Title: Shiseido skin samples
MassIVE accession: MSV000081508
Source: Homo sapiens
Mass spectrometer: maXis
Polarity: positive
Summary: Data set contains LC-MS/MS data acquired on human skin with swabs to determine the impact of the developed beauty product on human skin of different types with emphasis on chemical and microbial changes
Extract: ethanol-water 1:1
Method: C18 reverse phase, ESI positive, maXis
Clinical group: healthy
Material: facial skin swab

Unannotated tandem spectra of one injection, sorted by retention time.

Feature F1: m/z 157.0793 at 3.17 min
# Mass I(rel)
95.090 829
95.108 1000
121.099 380
139.112 326

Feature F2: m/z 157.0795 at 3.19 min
# Mass I(rel)
81.076 481
95.088 1000
97.094 109
139.108 90
140.113 436
142.987 852

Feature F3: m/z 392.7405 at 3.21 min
# Mass I(rel)
89.059 974
133.085 1000
166.091 117
175.094 88
177.110 655
188.101 188
199.123 153
221.137 282
232.129 81
239.147 69
283.174 188
327.197 69
384.235 138
384.736 76

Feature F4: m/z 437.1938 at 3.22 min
# Mass I(rel)
207.053 145
233.071 129
251.081 213
277.094 150
284.132 77
303.115 84
392.190 120
403.202 186
403.713 155
404.210 109
406.213 135
414.197 1000
414.698 386
415.204 86

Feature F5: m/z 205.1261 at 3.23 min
# Mass I(rel)
165.003 55
169.075 48
172.964 158
173.966 83
178.118 1000
179.119 49
181.077 82
184.006 48
188.070 72
194.101 79
196.133 68
200.979 87

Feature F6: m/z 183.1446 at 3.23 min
# Mass I(rel)
83.063 29
97.969 27
100.077 82
101.076 39
123.010 25
141.958 26
156.137 767
156.180 30
157.141 130
159.966 57
162.008 34
183.148 1000

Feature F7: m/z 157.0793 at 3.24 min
# Mass I(rel)
95.085 51
123.079 60
134.010 60
157.081 1000

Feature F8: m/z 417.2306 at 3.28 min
# Mass I(rel)
89.061 554
117.093 64
133.085 1000
166.089 91
177.112 403
218.099 82
221.139 275
232.126 102
239.146 102
254.147 65
328.100 67
406.752 72
407.244 68
417.231 61

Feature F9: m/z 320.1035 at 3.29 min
# Mass I(rel)
96.042 32
115.039 61
158.043 39
181.103 36
201.130 38
228.127 38
233.088 53
276.119 1000
277.126 134
298.125 45
306.151 86

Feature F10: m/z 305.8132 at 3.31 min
# Mass I(rel)
183.080 170
189.041 527
195.077 123
196.084 684
197.095 129
207.055 572
233.069 1000
240.112 308
251.076 213
259.082 256
262.125 216
277.092 562
289.131 122
295.107 206

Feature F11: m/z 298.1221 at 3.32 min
# Mass I(rel)
91.055 576
129.056 451
142.050 576
152.057 494
189.045 755
211.086 500
217.036 494
224.085 505
225.120 457
231.045 505
261.122 538
279.135 1000
283.177 864
286.071 440

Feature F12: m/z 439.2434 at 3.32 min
# Mass I(rel)
89.059 552
131.068 114
133.085 1000
134.091 103
166.088 146
177.111 366
188.101 142
195.123 92
210.116 140
221.137 95
232.128 125
254.139 122
283.173 147
428.260 99

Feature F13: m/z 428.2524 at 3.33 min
# Mass I(rel)
89.060 897
102.067 71
107.068 114
131.066 90
133.085 1000
134.090 96
164.105 138
177.112 772
199.123 155
219.126 72
221.140 104
283.174 117
284.181 70
327.204 85

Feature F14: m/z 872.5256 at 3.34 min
# Mass I(rel)
133.081 667
177.108 1000
201.119 658
449.081 658
449.122 683
495.171 658
631.099 983
640.126 875
682.735 825
706.664 717
747.265 867
780.179 691
806.807 641
856.546 691

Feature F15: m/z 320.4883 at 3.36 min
# Mass I(rel)
161.061 188
174.070 468
189.041 299
196.082 195
207.054 435
218.098 287
227.100 185
233.067 1000
240.115 507
251.081 442
262.125 183
277.093 700
295.100 202
303.113 187

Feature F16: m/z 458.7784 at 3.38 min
# Mass I(rel)
89.060 753
90.063 125
107.081 126
133.085 971
155.103 127
177.110 1000
222.140 120
232.124 133
239.152 182
261.136 153
283.175 252
309.198 132
371.218 121
439.094 128

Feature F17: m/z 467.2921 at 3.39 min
# Mass I(rel)
89.058 876
133.083 1000
177.111 962
188.112 524
218.097 543
302.013 514
352.871 476
406.222 476
413.750 533
421.962 471
425.176 533
461.258 571
461.778 771
465.783 638

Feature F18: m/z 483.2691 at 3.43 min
# Mass I(rel)
89.059 1000
133.086 969
134.091 573
135.102 454
177.113 789
187.915 463
214.006 498
221.138 590
280.155 493
350.173 511
421.307 555
422.304 687
443.708 498
461.771 524

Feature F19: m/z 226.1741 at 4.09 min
# Mass I(rel)
81.035 240
133.098 93
160.107 51
170.957 169
206.985 282
207.139 138
226.178 1000

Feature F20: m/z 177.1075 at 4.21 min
# Mass I(rel)
151.095 1000
155.089 257
158.969 800
159.010 986

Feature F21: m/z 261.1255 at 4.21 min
# Mass I(rel)
179.094 80
181.161 110
194.933 138
203.062 91
261.129 1000

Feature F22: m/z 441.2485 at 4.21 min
# Mass I(rel)
87.045 213
89.063 154
99.087 123
103.075 470
131.070 105
147.098 111
155.095 240
179.036 122
195.103 115
381.868 107
438.751 148
439.179 127
439.259 122
441.255 1000

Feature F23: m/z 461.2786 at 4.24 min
# Mass I(rel)
89.060 643
103.075 1000
117.091 618
124.078 193
133.087 947
145.088 168
147.099 346
158.091 200
177.108 623
186.988 187
448.187 448
448.690 189
449.186 266
459.257 318

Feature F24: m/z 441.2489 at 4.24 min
# Mass I(rel)
131.105 214
147.105 353
149.115 221
164.102 232
177.106 219
207.070 309
224.132 285
251.002 252
303.341 245
306.150 247
329.836 307
429.217 249
439.225 227
441.251 1000

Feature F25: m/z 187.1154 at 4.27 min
# Mass I(rel)
83.084 477
157.041 1000
159.100 742
170.967 841

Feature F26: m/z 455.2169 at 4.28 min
# Mass I(rel)
89.060 468
103.073 551
133.089 468
140.094 363
159.112 392
177.117 357
193.941 395
203.093 309
257.128 354
258.106 322
267.119 1000
423.183 392
442.237 306
453.201 354

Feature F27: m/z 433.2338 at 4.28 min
# Mass I(rel)
97.101 88
125.094 187
143.106 104
189.110 276
217.115 67
227.128 743
228.127 143
245.138 1000
246.141 92
293.165 72
397.209 123
415.228 213
416.225 137
417.263 73

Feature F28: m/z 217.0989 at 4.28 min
# Mass I(rel)
125.093 340
143.105 382
157.086 324
168.107 544
171.097 314
171.144 361
185.100 387
186.093 597
189.109 1000
190.115 283

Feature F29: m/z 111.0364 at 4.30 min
# Mass I(rel)
79.019 313
87.003 388
88.022 1000
91.029 583
99.011 532
100.032 236

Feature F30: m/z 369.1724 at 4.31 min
# Mass I(rel)
99.078 146
105.072 123
156.079 652
179.040 177
184.074 659
202.951 152
203.096 170
212.068 1000
213.071 306
225.098 180
237.096 183
265.134 149
342.940 137
367.212 129

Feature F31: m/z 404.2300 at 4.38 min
# Mass I(rel)
89.061 82
90.061 80
103.074 115
117.090 90
147.103 63
157.083 60
158.091 60
161.112 79
165.098 73
223.945 67
314.859 92
357.227 68
364.892 62
404.235 1000

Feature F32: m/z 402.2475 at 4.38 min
# Mass I(rel)
102.060 195
103.077 1000
117.090 648
118.094 199
133.083 422
147.101 642
177.112 482
191.129 255
203.108 210
231.052 187
292.158 215
300.202 189
329.195 179
357.910 177

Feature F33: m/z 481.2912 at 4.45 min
# Mass I(rel)
89.059 427
103.075 1000
117.089 301
127.075 97
131.103 232
133.085 580
147.101 308
161.115 190
177.110 802
191.126 219
265.159 146
279.180 120
367.231 103
478.265 167

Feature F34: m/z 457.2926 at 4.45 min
# Mass I(rel)
89.062 183
103.074 1000
117.093 414
131.108 204
133.084 656
140.096 127
147.100 355
161.116 143
177.111 157
191.126 119
251.908 127
254.176 123
296.829 125
455.770 133

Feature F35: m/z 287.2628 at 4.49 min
# Mass I(rel)
226.215 1000
227.217 127
270.243 109

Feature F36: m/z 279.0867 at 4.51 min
# Mass I(rel)
178.072 284
201.044 799
201.100 161
206.994 154
219.058 1000
220.054 156
221.203 206
224.183 246
224.910 225
225.088 261
229.908 168
245.044 182
247.190 166
252.909 251

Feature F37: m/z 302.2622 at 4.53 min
# Mass I(rel)
130.048 60
148.060 181
183.172 168
226.219 186
227.217 75
236.237 167
237.237 92
248.242 64
249.221 138
264.232 105
266.246 1000
267.247 270
284.259 226
302.267 122

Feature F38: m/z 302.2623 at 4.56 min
# Mass I(rel)
97.099 82
109.101 123
183.173 141
226.213 464
236.237 218
237.245 79
248.236 165
249.224 77
256.191 94
264.226 123
266.246 1000
267.250 460
284.256 292
302.261 241

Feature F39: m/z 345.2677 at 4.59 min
# Mass I(rel)
202.107 55
226.214 1000
227.216 151
287.200 160
343.214 74
345.273 622

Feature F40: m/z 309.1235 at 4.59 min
# Mass I(rel)
100.060 682
161.132 917
173.136 644
185.100 546
186.916 727
197.187 796
203.058 674
235.182 697
247.227 606
260.128 629
281.889 1000
285.168 583
292.093 849
293.215 803

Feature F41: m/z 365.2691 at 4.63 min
# Mass I(rel)
102.092 81
123.115 85
126.053 210
167.091 92
233.077 89
240.229 601
240.262 127
262.213 387
263.219 81
299.184 91
307.237 112
307.270 1000
308.275 192
325.175 80

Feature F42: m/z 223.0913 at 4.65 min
# Mass I(rel)
149.022 952
150.027 99
167.038 35
177.054 1000
178.057 109

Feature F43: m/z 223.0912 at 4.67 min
# Mass I(rel)
149.022 841
150.025 103
177.054 1000
177.094 55
178.057 110
195.122 38

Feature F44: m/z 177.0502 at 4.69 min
# Mass I(rel)
121.024 77
133.089 70
137.011 56
149.021 1000
158.003 55
160.960 45

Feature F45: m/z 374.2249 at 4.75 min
# Mass I(rel)
109.064 333
152.072 372
160.987 1000
165.110 419
242.980 447
247.084 584
276.963 321
277.098 341
315.238 396
320.854 416
338.171 314
343.162 443
354.180 537
355.230 396

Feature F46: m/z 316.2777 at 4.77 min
# Mass I(rel)
214.216 46
250.252 98
260.235 48
261.236 30
278.241 37
280.262 1000
281.264 203
298.273 254

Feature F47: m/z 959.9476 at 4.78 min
# Mass I(rel)
141.095 242
156.057 248
257.148 233
297.177 277
315.156 309
340.195 271
346.261 242
491.951 265
725.403 242
737.073 251
744.203 294
753.991 338
882.367 257
959.962 1000

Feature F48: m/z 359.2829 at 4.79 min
# Mass I(rel)
226.216 1000
227.220 105

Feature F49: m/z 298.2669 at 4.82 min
# Mass I(rel)
95.085 202
175.091 108
186.092 86
197.188 85
204.105 110
247.213 84
248.878 87
275.057 89
278.245 119
279.231 117
280.266 1000
281.202 93
281.262 292
283.168 94

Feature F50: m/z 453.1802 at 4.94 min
# Mass I(rel)
102.063 62
103.074 82
133.086 97
135.096 63
202.109 88
221.141 62
223.148 60
234.806 57
310.907 66
312.189 56
366.170 78
409.865 63
451.282 61
453.185 1000

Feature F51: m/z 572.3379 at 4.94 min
# Mass I(rel)
103.074 321
117.090 102
133.084 276
147.100 336
161.122 87
175.131 98
247.088 87
439.182 87
477.287 87
569.338 127
569.869 127
570.307 135
570.372 89
572.345 1000

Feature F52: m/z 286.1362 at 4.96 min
# Mass I(rel)
101.052 153
135.043 328
165.099 183
171.044 172
185.096 149
189.054 141
194.909 145
201.054 1000
202.095 176
205.113 135
259.015 166
270.033 132
277.203 130
278.920 176

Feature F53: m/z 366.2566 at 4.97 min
# Mass I(rel)
110.070 434
156.078 390
156.983 153
170.109 221
202.106 128
224.129 146
254.167 143
266.948 143
272.919 211
332.847 130
348.253 1000
349.240 188
349.263 222
363.880 188

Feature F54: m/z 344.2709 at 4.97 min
# Mass I(rel)
79.054 295
137.063 338
224.118 422
226.211 407
227.108 378
261.888 284
266.944 284
280.941 298
285.206 1000
311.212 360
324.208 291
325.277 556
326.273 291
330.394 378

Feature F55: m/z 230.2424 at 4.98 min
# Mass I(rel)
99.986 5
206.991 6
212.234 18
212.923 5
228.264 14
230.246 1000

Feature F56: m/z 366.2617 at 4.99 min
# Mass I(rel)
102.096 323
110.071 487
123.116 272
156.068 280
162.135 257
204.107 267
212.126 296
304.770 230
320.876 257
325.035 188
329.233 246
348.253 1000
349.254 259
358.415 217

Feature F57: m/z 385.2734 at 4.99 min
# Mass I(rel)
187.122 451
226.213 696
240.133 598
248.172 515
293.211 422
308.901 407
312.216 407
318.850 510
319.065 456
324.853 667
338.890 564
359.243 730
375.288 480
383.256 1000

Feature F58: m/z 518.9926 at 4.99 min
# Mass I(rel)
112.073 318
131.065 275
147.101 501
253.163 382
277.889 260
337.254 293
341.225 385
369.313 275
392.463 263
439.270 300
448.117 275
498.495 1000
507.495 938
515.767 268

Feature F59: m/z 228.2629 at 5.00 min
# Mass I(rel)
93.070 8
203.104 8
204.944 6
209.952 7
210.952 10
211.165 9
228.267 1000

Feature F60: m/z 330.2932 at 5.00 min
# Mass I(rel)
111.042 64
124.118 64
264.264 127
279.088 77
283.131 84
291.167 79
294.280 1000
295.301 112
299.912 77
301.913 84
312.287 202
312.936 98
313.293 129
328.208 69
